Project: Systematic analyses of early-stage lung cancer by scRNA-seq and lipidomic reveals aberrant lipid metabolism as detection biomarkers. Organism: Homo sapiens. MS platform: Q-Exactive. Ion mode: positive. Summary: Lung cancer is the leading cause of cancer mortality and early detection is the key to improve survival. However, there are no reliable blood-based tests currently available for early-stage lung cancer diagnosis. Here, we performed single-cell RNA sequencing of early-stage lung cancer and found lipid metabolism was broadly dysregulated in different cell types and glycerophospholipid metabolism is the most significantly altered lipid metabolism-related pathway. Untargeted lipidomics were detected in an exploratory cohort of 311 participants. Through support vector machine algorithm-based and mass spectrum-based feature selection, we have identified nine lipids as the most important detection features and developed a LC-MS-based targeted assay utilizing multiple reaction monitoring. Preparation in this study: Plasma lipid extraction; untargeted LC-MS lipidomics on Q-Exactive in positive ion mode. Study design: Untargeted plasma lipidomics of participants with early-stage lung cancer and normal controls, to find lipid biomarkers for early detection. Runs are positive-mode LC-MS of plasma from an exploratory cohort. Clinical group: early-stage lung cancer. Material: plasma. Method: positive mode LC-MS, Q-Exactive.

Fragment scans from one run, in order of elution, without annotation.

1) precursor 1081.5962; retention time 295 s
m/z	rel. int.
86.097	0.03
91.930	0.09
104.107	0.08
184.074	0.16
413.269	0.03
487.281	0.03
546.354	0.03
691.315	1.00
692.319	0.23
951.122	0.03

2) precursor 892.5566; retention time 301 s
m/z	rel. int.
104.108	0.04
163.039	0.50
184.073	0.07
203.107	0.19
219.102	1.00
220.105	0.08
259.170	0.81
260.173	0.09
745.396	0.10
892.559	0.09

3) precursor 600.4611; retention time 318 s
m/z	rel. int.
57.071	0.01
59.061	0.03
70.066	0.04
71.086	0.01
88.076	0.09
91.931	0.02
102.092	0.06
284.295	1.00
285.299	0.12
600.461	0.38

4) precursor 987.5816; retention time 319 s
m/z	rel. int.
86.098	0.11
91.929	0.10
184.074	0.35
874.445	0.09
885.514	0.15
912.496	0.08
913.508	1.00
914.516	0.48
931.512	0.10
987.585	0.28

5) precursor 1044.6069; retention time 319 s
m/z	rel. int.
81.019	0.26
86.097	0.27
184.074	1.00
221.176	0.30
250.178	0.55
266.173	0.24
408.308	0.21
659.289	0.24
713.514	0.29
714.516	0.20

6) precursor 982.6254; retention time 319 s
m/z	rel. int.
86.097	0.04
91.933	0.04
163.039	0.05
184.074	0.18
188.084	0.03
203.107	0.21
219.102	0.08
219.175	0.04
259.170	1.00
260.174	0.12

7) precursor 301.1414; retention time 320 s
m/z	rel. int.
72.059	0.02
91.933	0.15
93.058	0.03
102.092	0.05
106.066	0.16
123.117	0.03
129.055	0.03
164.922	0.04
256.097	0.02
301.142	1.00

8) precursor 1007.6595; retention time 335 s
m/z	rel. int.
86.097	0.30
88.113	0.03
91.928	0.11
91.935	0.05
125.000	0.14
184.074	1.00
185.077	0.07
236.145	0.02
543.593	0.02
693.191	0.02

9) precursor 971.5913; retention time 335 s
m/z	rel. int.
86.097	0.18
107.957	0.04
125.000	0.12
184.074	0.80
185.078	0.05
369.208	0.04
443.244	0.04
529.283	0.06
693.400	0.08
971.589	1.00

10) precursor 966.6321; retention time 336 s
m/z	rel. int.
86.097	0.02
175.112	0.01
184.074	0.08
188.084	0.03
203.107	0.20
204.111	0.02
219.175	0.01
259.170	1.00
260.173	0.13
637.411	0.02

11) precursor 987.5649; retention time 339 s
m/z	rel. int.
86.097	0.20
91.930	0.19
91.935	0.03
125.000	0.03
184.074	0.70
185.078	0.03
244.907	0.03
350.121	0.03
913.514	0.04
987.565	1.00

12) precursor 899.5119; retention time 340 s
m/z	rel. int.
86.097	0.11
91.932	0.06
125.000	0.07
184.074	1.00
524.783	0.05
899.510	0.77

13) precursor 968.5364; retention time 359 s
m/z	rel. int.
71.074	0.03
86.097	0.27
91.932	0.07
125.000	0.17
184.074	1.00
185.077	0.04
554.177	0.02
895.496	0.03
914.154	0.02
968.539	0.17

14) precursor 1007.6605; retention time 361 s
m/z	rel. int.
86.097	0.42
91.930	0.35
125.000	0.08
184.074	1.00
215.898	0.07
219.101	0.20
219.175	0.07
259.168	0.21
770.279	0.07
933.579	0.10

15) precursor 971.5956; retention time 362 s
m/z	rel. int.
86.097	0.25
125.001	0.11
184.074	1.00
219.175	0.11
857.433	0.10
858.451	0.17
869.520	0.15
897.515	0.85
898.515	0.37
971.590	0.18

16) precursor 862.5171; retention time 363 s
m/z	rel. int.
60.082	0.02
71.074	0.01
86.097	0.17
91.930	0.04
125.000	0.09
184.074	1.00
185.076	0.01
519.901	0.01
537.988	0.01
862.513	0.11

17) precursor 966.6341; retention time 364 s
m/z	rel. int.
86.097	0.06
163.039	0.66
163.112	0.13
184.074	0.42
203.108	0.32
219.102	1.00
219.175	0.23
259.170	1.00
260.173	0.13
764.409	0.06

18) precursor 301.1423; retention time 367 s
m/z	rel. int.
56.982	0.01
61.964	0.01
91.933	0.02
102.092	0.02
106.066	0.06
164.921	0.02
182.042	0.01
301.142	1.00

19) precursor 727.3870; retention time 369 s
m/z	rel. int.
55.906	0.02
59.061	1.00
88.113	0.05
91.929	0.14
96.054	0.03
109.880	0.03
519.835	0.03
727.382	0.14

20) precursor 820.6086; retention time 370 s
m/z	rel. int.
59.061	0.04
60.082	0.02
86.097	0.17
91.934	0.02
104.107	0.02
125.000	0.12
184.074	1.00
185.077	0.02
784.584	0.05
802.596	0.05

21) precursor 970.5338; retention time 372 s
m/z	rel. int.
71.074	0.02
86.097	0.22
91.932	0.13
104.108	0.02
125.000	0.13
184.074	1.00
185.078	0.02
219.175	0.01
259.169	0.02
970.536	0.17

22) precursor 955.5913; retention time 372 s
m/z	rel. int.
86.097	0.19
91.929	0.07
91.936	0.03
125.000	0.11
184.074	1.00
185.077	0.02
219.173	0.02
577.505	0.02
729.718	0.02
955.599	0.28

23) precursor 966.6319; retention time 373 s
m/z	rel. int.
86.097	0.02
91.928	0.03
161.096	0.02
184.074	0.10
188.084	0.03
203.107	0.17
219.102	0.03
219.175	0.08
259.170	1.00
260.173	0.11

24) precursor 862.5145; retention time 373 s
m/z	rel. int.
60.082	0.02
71.074	0.01
86.097	0.20
91.931	0.02
125.000	0.09
184.074	1.00
185.078	0.01
607.669	0.01
650.281	0.01
862.514	0.11

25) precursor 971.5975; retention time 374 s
m/z	rel. int.
86.097	0.18
125.000	0.14
184.074	1.00
185.077	0.05
301.179	0.05
369.205	0.06
677.389	0.05
938.591	0.13
939.586	0.05
971.585	0.41

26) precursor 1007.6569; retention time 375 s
m/z	rel. int.
86.097	0.36
91.929	0.29
91.935	0.13
115.958	0.06
125.000	0.06
150.927	0.07
184.074	1.00
249.772	0.06
428.738	0.06
900.209	0.07

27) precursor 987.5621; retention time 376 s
m/z	rel. int.
86.097	0.27
91.932	0.41
125.000	0.10
184.074	1.00
366.127	0.06
567.681	0.06
679.985	0.06
877.588	0.06
954.554	0.18
987.573	0.62

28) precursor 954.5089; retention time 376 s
m/z	rel. int.
86.097	0.16
91.933	0.02
125.000	0.11
184.074	1.00
185.078	0.03
361.680	0.02
454.180	0.02
837.195	0.02
908.459	0.02
954.514	0.14

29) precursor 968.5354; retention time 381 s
m/z	rel. int.
71.074	0.01
86.097	0.21
91.931	0.04
104.108	0.01
125.000	0.11
184.074	1.00
185.077	0.03
259.170	0.14
260.173	0.05
968.533	0.18

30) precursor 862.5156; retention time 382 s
m/z	rel. int.
60.082	0.04
86.097	0.20
91.930	0.02
104.107	0.02
125.000	0.11
184.074	1.00
185.077	0.03
862.515	0.13

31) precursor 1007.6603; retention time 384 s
m/z	rel. int.
86.097	0.25
91.929	0.38
91.935	0.10
176.200	0.05
184.074	1.00

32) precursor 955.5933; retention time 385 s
m/z	rel. int.
86.097	0.25
91.931	0.11
125.000	0.14
184.074	1.00
185.078	0.05
219.176	0.08
301.180	0.03
369.205	0.06
677.408	0.03
955.594	0.74

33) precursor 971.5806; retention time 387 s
m/z	rel. int.
86.097	0.26
91.929	0.06
125.000	0.12
184.074	1.00
185.078	0.03
219.176	0.05
870.525	0.02
897.511	0.16
898.524	0.06
971.568	0.76

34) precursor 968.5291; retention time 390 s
m/z	rel. int.
86.097	0.20
91.932	0.02
125.000	0.12
163.038	0.02
184.074	1.00
185.077	0.04
259.169	0.10
260.173	0.04
949.571	0.01
968.536	0.13

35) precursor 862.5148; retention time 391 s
m/z	rel. int.
60.082	0.03
86.097	0.19
91.931	0.04
125.000	0.10
184.074	1.00
184.098	0.01
185.077	0.02
643.489	0.01
862.517	0.12

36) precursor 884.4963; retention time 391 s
m/z	rel. int.
86.097	0.73
91.929	0.13
91.934	0.07
125.000	0.06
146.982	0.44
184.074	1.00
629.477	1.00
630.477	0.23
825.429	0.07
884.494	0.71

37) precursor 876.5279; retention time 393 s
m/z	rel. int.
86.097	0.20
104.107	0.02
125.000	0.09
184.074	1.00
185.077	0.03
876.532	0.12

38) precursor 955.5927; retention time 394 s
m/z	rel. int.
86.097	0.22
125.000	0.14
184.074	1.00
185.078	0.05
219.175	0.09
259.170	0.05
301.178	0.06
369.204	0.05
677.404	0.06
955.595	0.90

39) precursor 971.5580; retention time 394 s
m/z	rel. int.
71.074	0.02
86.097	0.20
87.100	0.01
98.985	0.02
104.108	0.02
125.000	0.12
184.074	1.00
185.077	0.06
938.586	0.01
971.559	0.14

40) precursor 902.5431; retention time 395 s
m/z	rel. int.
86.097	0.20
91.929	0.02
91.935	0.01
104.108	0.01
125.000	0.11
184.074	1.00
185.077	0.05
902.544	0.07

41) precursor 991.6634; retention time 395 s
m/z	rel. int.
71.074	0.04
86.097	0.32
125.000	0.16
146.982	0.03
184.074	1.00
185.077	0.04
699.518	0.17
700.517	0.05
954.543	0.04
956.523	0.04

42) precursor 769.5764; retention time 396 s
m/z	rel. int.
59.061	0.04
91.928	0.02
91.934	0.03
184.074	0.09
329.244	0.24
343.259	0.04
429.276	0.20
463.321	0.10
503.313	0.02
769.576	1.00

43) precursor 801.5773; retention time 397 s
m/z	rel. int.
323.226	0.28
341.237	1.00
342.240	0.11
359.247	0.26
360.251	0.05
397.264	0.06
415.274	0.09
443.269	0.38
444.273	0.07
663.524	0.06

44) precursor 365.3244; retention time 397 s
m/z	rel. int.
81.053	0.03
88.113	0.04
91.931	0.04
98.893	0.01
99.064	0.14
150.813	0.01
291.288	0.01
365.324	1.00

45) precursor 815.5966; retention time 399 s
m/z	rel. int.
91.931	0.06
184.074	0.10
323.226	0.25
341.237	1.00
342.240	0.10
359.248	0.37
397.264	0.06
457.285	0.48
458.288	0.08
631.493	0.06

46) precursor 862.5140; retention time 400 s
m/z	rel. int.
60.082	0.04
71.074	0.02
86.097	0.20
91.930	0.05
125.000	0.13
184.074	1.00
185.077	0.03
862.517	0.10

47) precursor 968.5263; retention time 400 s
m/z	rel. int.
71.074	0.02
86.097	0.21
91.931	0.04
125.000	0.11
184.074	1.00
185.077	0.04
259.169	0.08
260.174	0.04
932.521	0.02
968.533	0.13

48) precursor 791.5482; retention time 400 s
m/z	rel. int.
184.074	0.15
323.226	0.28
341.237	1.00
342.241	0.11
359.248	0.31
397.263	0.08
415.274	0.13
433.239	0.08
663.525	0.07
755.574	0.10

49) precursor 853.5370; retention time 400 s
m/z	rel. int.
131.002	0.07
149.013	0.12
184.074	0.21
228.969	0.28
246.980	0.30
323.224	0.09
341.237	0.32
359.247	0.13
495.233	1.00
496.235	0.16

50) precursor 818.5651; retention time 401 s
m/z	rel. int.
149.012	0.06
184.074	0.06
193.998	0.06
323.226	0.23
341.237	1.00
342.240	0.14
359.247	0.33
360.251	0.06
397.264	0.06
460.260	0.56

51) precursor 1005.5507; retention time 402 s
m/z	rel. int.
86.097	0.09
91.933	0.03
125.000	0.04
184.074	0.39
259.169	0.06
260.172	0.03
341.237	0.02
691.365	0.02
969.571	1.00
970.575	0.49

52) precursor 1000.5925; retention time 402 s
m/z	rel. int.
86.097	0.07
125.000	0.04
184.074	0.29
188.084	0.04
203.107	0.23
259.170	1.00
260.173	0.11
381.297	0.04
635.393	0.02
643.294	0.90

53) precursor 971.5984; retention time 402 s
m/z	rel. int.
86.097	0.25
104.107	0.02
125.000	0.14
184.074	1.00
185.078	0.07
219.175	0.04
858.447	0.04
897.514	0.14
898.516	0.07
971.585	0.30

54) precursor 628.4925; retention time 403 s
m/z	rel. int.
70.066	0.05
71.086	0.02
73.029	0.02
88.076	0.09
91.928	0.02
91.934	0.05
102.092	0.08
312.327	1.00
313.330	0.13
628.493	0.39

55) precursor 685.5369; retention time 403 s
m/z	rel. int.
73.048	0.02
91.058	0.02
327.228	0.15
328.231	0.01
643.294	0.55
644.297	1.00
645.300	0.22

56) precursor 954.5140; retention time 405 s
m/z	rel. int.
71.074	0.03
86.097	0.21
91.930	0.03
98.985	0.01
104.108	0.03
125.000	0.13
184.074	1.00
185.077	0.03
918.524	0.03
954.504	0.14

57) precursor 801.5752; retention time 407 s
m/z	rel. int.
91.932	0.06
184.074	0.07
323.226	0.25
341.237	1.00
342.240	0.11
359.248	0.25
397.263	0.08
415.276	0.08
443.269	0.44
444.272	0.07

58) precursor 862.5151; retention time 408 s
m/z	rel. int.
60.082	0.02
86.097	0.22
91.928	0.02
91.934	0.02
125.000	0.10
184.074	1.00
185.076	0.03
643.491	0.04
644.498	0.01
862.520	0.14

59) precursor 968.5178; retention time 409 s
m/z	rel. int.
71.074	0.02
86.097	0.21
104.107	0.02
125.000	0.12
184.074	1.00
185.077	0.07
259.171	0.06
260.173	0.03
930.533	0.02
968.519	0.12

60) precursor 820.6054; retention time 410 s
m/z	rel. int.
60.082	0.03
86.097	0.17
91.929	0.04
125.000	0.12
184.074	1.00
198.186	0.04
784.583	0.04
802.597	0.09
803.596	0.04
820.604	0.03

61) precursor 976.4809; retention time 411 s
m/z	rel. int.
71.074	0.02
86.097	0.27
125.000	0.16
184.074	1.00
185.077	0.08
683.487	0.03
685.502	0.09
686.503	0.03
917.417	0.03
976.488	0.25

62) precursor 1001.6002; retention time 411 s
m/z	rel. int.
86.097	0.07
125.000	0.03
184.074	0.20
259.171	0.02
381.299	0.03
643.294	1.00
643.405	0.01
644.298	0.21

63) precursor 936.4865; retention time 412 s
m/z	rel. int.
71.074	0.02
86.097	0.23
91.930	0.02
125.000	0.14
184.074	1.00
185.077	0.05
198.090	0.02
680.871	0.02
900.514	0.02
936.491	0.21

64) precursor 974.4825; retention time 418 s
m/z	rel. int.
86.097	0.26
91.930	0.06
104.108	0.02
125.000	0.11
184.074	1.00
185.077	0.06
318.005	0.02
492.693	0.02
859.918	0.02
974.490	0.16

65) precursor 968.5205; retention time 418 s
m/z	rel. int.
86.097	0.18
91.927	0.02
91.933	0.06
104.107	0.02
125.000	0.11
184.074	1.00
185.077	0.06
259.170	0.02
932.529	0.02
968.511	0.09

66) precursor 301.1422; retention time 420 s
m/z	rel. int.
59.061	0.02
91.931	0.04
102.092	0.03
106.066	0.05
156.920	0.01
164.921	0.02
301.142	1.00

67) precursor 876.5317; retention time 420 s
m/z	rel. int.
71.074	0.01
86.097	0.19
91.930	0.02
104.108	0.01
125.000	0.10
184.074	1.00
185.077	0.02
198.096	0.01
696.232	0.01
876.532	0.11

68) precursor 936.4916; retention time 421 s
m/z	rel. int.
71.074	0.01
86.097	0.25
91.930	0.07
101.923	0.02
125.000	0.12
184.074	1.00
185.077	0.05
185.856	0.02
900.510	0.02
936.491	0.22

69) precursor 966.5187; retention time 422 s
m/z	rel. int.
71.074	0.03
86.097	0.24
91.930	0.05
125.000	0.16
184.074	1.00
185.078	0.06
259.170	0.13
893.475	0.02
930.531	0.06
966.527	0.14

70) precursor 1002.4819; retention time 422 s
m/z	rel. int.
86.097	0.26
91.931	0.04
121.143	0.02
125.000	0.15
184.074	1.00
185.078	0.03
198.090	0.09
458.145	0.02
619.840	0.02
1002.469	0.26

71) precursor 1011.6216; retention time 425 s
m/z	rel. int.
86.097	0.13
91.931	0.04
125.000	0.05
184.074	0.51
219.175	0.42
351.769	0.03
418.459	0.03
791.174	0.03
933.262	0.03
1011.622	1.00

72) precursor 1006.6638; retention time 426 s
m/z	rel. int.
83.050	0.23
86.097	0.25
107.050	0.38
125.000	0.17
163.112	0.41
184.074	1.00
219.175	0.41
321.134	0.21
709.321	0.19
765.381	0.22

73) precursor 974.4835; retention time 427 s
m/z	rel. int.
71.074	0.02
86.097	0.22
91.931	0.07
125.000	0.15
184.074	1.00
185.078	0.03
223.115	0.01
293.158	0.02
856.587	0.02
974.490	0.17

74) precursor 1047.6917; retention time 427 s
m/z	rel. int.
86.097	0.32
91.932	0.12
125.001	0.19
184.074	1.00
288.058	0.03
301.161	0.03
412.209	0.03
479.293	0.03
543.640	0.03
964.641	0.03

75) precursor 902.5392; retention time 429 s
m/z	rel. int.
86.097	0.25
91.928	0.09
91.934	0.12
104.108	0.02
114.844	0.02
125.000	0.13
184.074	1.00
325.052	0.02
655.241	0.02
782.412	0.02

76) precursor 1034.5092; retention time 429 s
m/z	rel. int.
86.097	0.21
91.933	0.02
104.108	0.02
125.000	0.14
184.074	1.00
185.077	0.07
248.185	0.02
533.538	0.02
705.474	0.02
1034.502	0.16

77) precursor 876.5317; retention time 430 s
m/z	rel. int.
86.097	0.20
91.931	0.04
125.000	0.11
184.074	1.00
185.077	0.03
876.527	0.11

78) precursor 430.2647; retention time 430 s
m/z	rel. int.
59.061	0.13
85.065	0.05
90.977	0.09
91.929	0.04
157.877	0.02
358.309	1.00
359.310	0.17
385.364	0.03
394.287	0.10
430.262	0.26

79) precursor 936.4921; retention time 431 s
m/z	rel. int.
71.074	0.03
86.097	0.34
91.932	0.07
104.108	0.02
125.001	0.16
184.074	1.00
185.077	0.06
198.089	0.02
305.954	0.02
936.493	0.24

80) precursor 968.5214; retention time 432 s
m/z	rel. int.
71.074	0.02
86.097	0.19
91.933	0.05
104.108	0.02
125.000	0.13
184.074	1.00
185.077	0.07
259.170	0.02
932.537	0.01
968.514	0.12

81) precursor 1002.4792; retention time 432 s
m/z	rel. int.
86.097	0.23
125.000	0.17
139.016	0.02
184.074	1.00
185.077	0.07
198.090	0.10
259.171	0.02
756.914	0.02
992.998	0.02
1002.478	0.21

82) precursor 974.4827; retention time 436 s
m/z	rel. int.
86.097	0.24
91.933	0.09
104.108	0.02
125.001	0.12
184.074	1.00
185.078	0.06
335.252	0.02
472.566	0.01
787.690	0.02
974.491	0.13

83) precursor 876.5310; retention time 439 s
m/z	rel. int.
86.097	0.18
91.932	0.04
125.001	0.08
184.074	1.00
185.077	0.03
876.526	0.15

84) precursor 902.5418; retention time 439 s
m/z	rel. int.
86.097	0.23
91.932	0.10
125.001	0.11
184.074	1.00
185.077	0.06
258.798	0.02
403.484	0.01
445.208	0.02
866.563	0.02
902.535	0.08

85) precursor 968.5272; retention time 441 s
m/z	rel. int.
71.074	0.01
86.097	0.21
91.927	0.02
91.934	0.06
104.108	0.01
125.000	0.15
184.074	1.00
185.077	0.05
932.532	0.04
968.529	0.09

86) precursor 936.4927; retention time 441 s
m/z	rel. int.
86.097	0.28
91.928	0.02
91.933	0.03
104.108	0.02
125.000	0.13
184.074	1.00
185.077	0.06
308.068	0.01
770.709	0.01
936.491	0.24

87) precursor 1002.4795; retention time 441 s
m/z	rel. int.
86.097	0.26
87.100	0.02
91.933	0.02
125.000	0.15
139.017	0.02
184.074	1.00
185.078	0.03
198.090	0.05
259.170	0.02
1002.479	0.20

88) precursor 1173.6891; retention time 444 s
m/z	rel. int.
86.097	0.05
91.927	0.03
91.933	0.11
184.074	0.07
219.176	0.07
369.208	0.02
952.525	0.02
1145.687	0.09
1146.691	0.06
1173.688	1.00

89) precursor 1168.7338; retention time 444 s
m/z	rel. int.
91.933	0.05
163.040	0.08
184.074	0.03
188.084	0.05
203.107	0.22
219.102	0.10
219.175	0.06
259.170	1.00
260.173	0.14
815.391	0.04

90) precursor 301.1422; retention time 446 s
m/z	rel. int.
69.062	0.01
89.060	0.01
91.934	0.05
94.075	0.02
106.065	0.06
115.118	0.01
135.888	0.01
164.921	0.02
270.186	0.01
301.142	1.00

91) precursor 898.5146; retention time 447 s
m/z	rel. int.
86.097	0.43
91.933	0.15
125.000	0.15
146.982	0.10
184.074	1.00
623.792	0.08
643.492	0.42
644.500	0.09
839.427	0.08
898.512	0.54

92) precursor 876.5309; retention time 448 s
m/z	rel. int.
71.074	0.01
86.097	0.17
104.108	0.02
125.000	0.10
184.074	1.00
185.078	0.03
840.552	0.01
876.529	0.11

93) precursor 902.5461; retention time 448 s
m/z	rel. int.
71.074	0.02
86.097	0.23
91.930	0.11
104.108	0.02
125.000	0.11
184.074	1.00
185.077	0.03
397.926	0.02
643.494	0.02
644.497	0.02

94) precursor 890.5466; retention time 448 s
m/z	rel. int.
77.020	0.02
86.097	0.21
91.931	0.18
114.993	0.02
125.000	0.12
184.074	1.00
402.225	0.02
562.856	0.02
890.536	0.11

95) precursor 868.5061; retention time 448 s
m/z	rel. int.
86.097	0.24
87.926	0.02
90.882	0.02
91.932	0.11
125.000	0.13
142.071	0.02
169.995	0.02
184.074	1.00
511.235	0.02
868.501	0.10

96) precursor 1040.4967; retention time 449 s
m/z	rel. int.
86.097	0.28
91.930	0.17
125.000	0.14
184.074	1.00
185.077	0.04
198.090	0.04
202.827	0.02
1004.505	0.04
1005.522	0.03
1040.493	0.28

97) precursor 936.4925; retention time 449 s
m/z	rel. int.
71.074	0.02
86.097	0.27
91.928	0.01
98.985	0.02
125.000	0.12
184.074	1.00
185.077	0.05
219.174	0.01
878.533	0.06
936.488	0.15

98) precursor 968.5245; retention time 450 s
m/z	rel. int.
71.074	0.02
86.097	0.24
91.931	0.06
125.000	0.17
184.074	1.00
185.077	0.03
260.173	0.02
901.513	0.02
932.547	0.05
968.515	0.14

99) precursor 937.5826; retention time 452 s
m/z	rel. int.
86.097	0.24
91.929	0.02
125.000	0.11
184.074	1.00
185.077	0.05
219.174	0.05
259.170	0.08
878.524	0.05
879.525	0.05
937.591	0.36

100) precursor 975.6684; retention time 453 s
m/z	rel. int.
86.097	0.22
91.928	0.09
91.935	0.04
125.000	0.14
184.074	1.00
185.077	0.03
636.935	0.02
745.009	0.02
790.583	0.02
939.510	0.02

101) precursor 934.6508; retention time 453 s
m/z	rel. int.
86.097	0.20
107.050	0.29
163.112	0.45
184.074	1.00
219.175	0.33
259.169	0.25
415.176	0.42
471.239	0.30
527.301	0.32
693.365	0.19

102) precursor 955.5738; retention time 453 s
m/z	rel. int.
86.097	0.28
91.932	0.11
125.000	0.11
184.074	0.94
185.078	0.03
213.136	0.02
395.808	0.02
460.852	0.02
853.639	0.03
955.572	1.00

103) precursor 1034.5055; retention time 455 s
m/z	rel. int.
86.097	0.25
91.929	0.02
125.001	0.17
184.074	1.00
185.077	0.04
339.325	0.02
885.882	0.02
898.519	0.02
1004.913	0.02
1034.498	0.22

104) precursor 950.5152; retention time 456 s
m/z	rel. int.
86.097	0.24
91.932	0.02
125.000	0.13
184.074	1.00
185.078	0.02
338.191	0.02
392.015	0.02
774.281	0.02
778.901	0.02
950.512	0.17

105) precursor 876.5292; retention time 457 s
m/z	rel. int.
71.074	0.01
86.097	0.19
104.108	0.02
125.000	0.11
184.074	1.00
185.077	0.03
876.529	0.15

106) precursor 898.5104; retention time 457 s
m/z	rel. int.
86.097	0.55
91.929	0.47
146.982	0.33
184.074	0.94
188.066	0.09
611.460	0.09
643.494	1.00
644.496	0.30
839.435	0.14
898.515	0.70

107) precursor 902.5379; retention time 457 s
m/z	rel. int.
86.097	0.22
91.931	0.12
125.000	0.13
184.074	1.00
185.078	0.03
583.960	0.01
643.483	0.02
644.494	0.03
866.558	0.03
902.539	0.10

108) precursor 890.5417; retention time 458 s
m/z	rel. int.
86.097	0.21
91.928	0.08
91.934	0.09
125.000	0.08
184.074	1.00
185.078	0.03
477.015	0.02
691.699	0.02
787.098	0.02
890.537	0.11

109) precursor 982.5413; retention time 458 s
m/z	rel. int.
71.074	0.02
86.097	0.25
91.931	0.06
125.000	0.12
184.074	1.00
185.077	0.04
203.107	0.03
259.170	0.16
946.526	0.02
982.550	0.12

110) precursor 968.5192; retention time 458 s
m/z	rel. int.
86.097	0.25
91.929	0.02
98.985	0.01
125.000	0.13
184.074	1.00
185.077	0.06
259.170	0.06
900.510	0.02
932.531	0.04
968.531	0.12

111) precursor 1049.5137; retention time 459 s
m/z	rel. int.
86.097	0.16
91.932	0.04
114.103	0.01
125.000	0.09
132.905	1.00
158.093	0.01
176.115	0.01
184.074	0.49
321.763	0.01
1049.516	0.18

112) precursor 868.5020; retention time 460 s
m/z	rel. int.
86.097	0.25
91.931	0.14
125.000	0.09
184.074	1.00
185.079	0.02
346.706	0.02
775.419	0.02
868.499	0.10

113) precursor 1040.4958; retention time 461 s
m/z	rel. int.
86.097	0.32
91.931	0.03
112.059	0.02
125.001	0.16
184.074	1.00
336.847	0.02
789.844	0.03
884.658	0.02
1004.495	0.04
1040.502	0.19

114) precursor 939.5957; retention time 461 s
m/z	rel. int.
86.097	0.02
91.928	0.02
91.935	0.01
125.001	0.01
163.112	0.01
184.074	0.11
219.175	0.20
220.179	0.01
661.406	0.03
939.598	1.00

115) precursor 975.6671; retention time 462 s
m/z	rel. int.
86.097	0.22
91.929	0.03
125.000	0.12
184.074	1.00
185.078	0.08
191.123	0.02
787.683	0.02
938.547	0.03
975.663	0.10

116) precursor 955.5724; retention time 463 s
m/z	rel. int.
86.097	0.10
91.931	0.05
113.146	0.01
125.001	0.06
184.074	0.44
185.077	0.02
207.157	0.01
380.094	0.01
955.573	1.00

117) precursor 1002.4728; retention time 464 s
m/z	rel. int.
71.074	0.02
84.912	0.21
86.097	0.25
86.909	0.03
104.107	0.03
125.000	0.14
184.074	1.00
185.077	0.03
286.357	0.02
1002.486	0.33

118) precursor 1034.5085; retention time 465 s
m/z	rel. int.
86.097	0.24
125.000	0.13
154.173	0.02
184.074	1.00
185.078	0.05
692.565	0.02
784.520	0.02
825.141	0.02
869.566	0.02
1034.507	0.20
